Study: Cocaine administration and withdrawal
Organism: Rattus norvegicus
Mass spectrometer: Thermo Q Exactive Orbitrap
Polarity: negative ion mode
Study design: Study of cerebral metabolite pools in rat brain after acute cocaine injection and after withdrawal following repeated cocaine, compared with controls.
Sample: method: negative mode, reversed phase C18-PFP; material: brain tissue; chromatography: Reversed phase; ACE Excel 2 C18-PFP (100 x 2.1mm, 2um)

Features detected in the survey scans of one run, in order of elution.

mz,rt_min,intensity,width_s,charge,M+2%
530.5,5.84,1.2e4,3,-,-
487.2,5.84,1.2e4,4,-,-
711.6,5.84,1.2e4,3,-,-
423.6,5.84,1.1e4,5,-,-
167.1,5.84,1.0e4,6,-,-
841.7,5.84,8.7e3,3,-,-
994.4,5.84,7.3e3,2,-,-
409.4,5.84,4.0e4,3,1,-
135.1,5.84,3.1e4,2,-,-
584.3,5.84,2.4e4,3,-,-
89.1,5.84,2.2e4,1,-,-
659.7,5.84,2.1e4,8,-,-
896.4,5.84,2.0e4,9,-,-
881.1,5.84,1.9e4,3,-,-
428.8,5.84,1.6e4,3,-,-
701.9,5.84,1.5e4,5,-,-
973.7,5.84,1.5e4,8,-,-
710.4,5.84,1.4e4,2,-,-
983.0,5.84,1.4e4,3,-,-
425.4,5.84,1.4e4,4,1,-
267.3,5.84,1.3e4,5,-,-
869.1,5.84,1.3e4,6,-,-
540.5,5.84,1.2e4,3,-,-
762.7,5.84,9.3e3,5,-,-
552.7,5.84,7.1e3,5,-,-
179.1,5.84,6.6e3,3,-,-
862.4,5.85,4.1e4,7,-,-
897.5,5.85,3.6e4,3,-,-
826.6,5.85,3.1e4,19,-,-
639.8,5.85,2.5e4,2,-,-
683.3,5.85,1.7e4,2,-,-
796.8,5.85,1.5e4,1,1,-
837.8,5.85,1.3e4,3,-,-
812.7,5.85,1.3e4,5,-,-
918.2,5.85,1.3e4,7,-,-
852.5,5.85,1.3e4,2,-,-
249.3,5.85,1.0e4,5,-,-
921.2,5.85,9.1e3,4,-,-
784.7,5.85,8.8e3,5,-,-
496.5,5.85,8.6e3,2,-,-
289.3,5.85,7.4e3,2,-,-
438.6,5.85,7.1e3,2,-,-
800.2,5.85,7.0e3,3,-,-
270.3,5.85,6.9e3,6,-,-
895.0,5.86,6.1e4,4,-,-
314.2,5.86,5.8e4,6,-,-
661.8,5.86,3.9e4,3,-,-
718.6,5.86,3.5e4,4,-,-
916.0,5.86,2.8e4,4,-,-
782.5,5.86,2.6e4,6,-,-
913.2,5.86,2.4e4,2,-,-
830.9,5.86,2.2e4,3,-,-
687.5,5.86,1.5e4,3,-,-
938.3,5.86,1.4e4,6,-,-
954.0,5.86,1.4e4,3,-,-
928.1,5.86,1.3e4,7,-,-
991.9,5.86,1.3e4,3,-,-
85.0,5.86,1.2e4,6,-,-
618.8,5.86,1.1e4,3,-,-
675.7,5.86,1.0e4,3,-,-
924.2,5.86,1.0e4,2,-,-
520.7,5.86,8.7e3,2,-,-
337.7,5.86,7.8e3,2,-,-
452.4,5.86,7.5e3,4,-,-
511.4,5.86,7.4e3,7,-,-
662.8,5.86,5.7e4,3,-,-
474.3,5.86,3.1e4,4,-,-
979.4,5.86,2.5e4,2,-,-
650.8,5.86,2.1e4,3,-,-
909.6,5.86,1.9e4,3,-,-
171.1,5.86,1.6e4,12,-,-
363.4,5.86,6.5e3,2,-,-
751.4,5.86,5.9e3,4,-,-
957.4,5.87,3.9e4,3,1,-
583.5,5.87,1.7e4,2,-,-
910.2,5.87,1.6e4,3,-,-
931.5,5.87,1.5e4,2,-,-
457.3,5.87,1.3e4,5,-,-
994.8,5.87,1.3e4,4,-,-
397.7,5.87,1.2e4,2,-,-
731.3,5.87,1.1e4,4,-,-
936.5,5.87,8.9e3,3,-,-
879.4,5.87,7.6e3,3,-,-
805.3,5.87,6.3e3,4,-,-
716.8,5.88,2.5e4,3,-,-
265.2,5.88,2.4e4,4,-,-
757.1,5.88,2.3e4,2,-,-
960.4,5.88,2.2e4,3,-,-
657.0,5.88,1.5e4,3,-,-
953.5,5.88,1.2e4,1,-,-
843.5,5.88,1.2e4,3,-,-
494.8,5.88,1.0e4,4,-,-
985.7,5.88,1.0e4,2,-,-
544.3,5.88,9.7e3,4,-,-
139.1,5.88,7.8e3,7,-,-
188.9,5.88,7.1e3,4,-,-
860.5,5.88,5.9e4,12,-,-
284.4,5.88,4.2e4,3,-,-
916.3,5.88,3.9e4,4,-,-
884.0,5.88,3.4e4,4,-,-
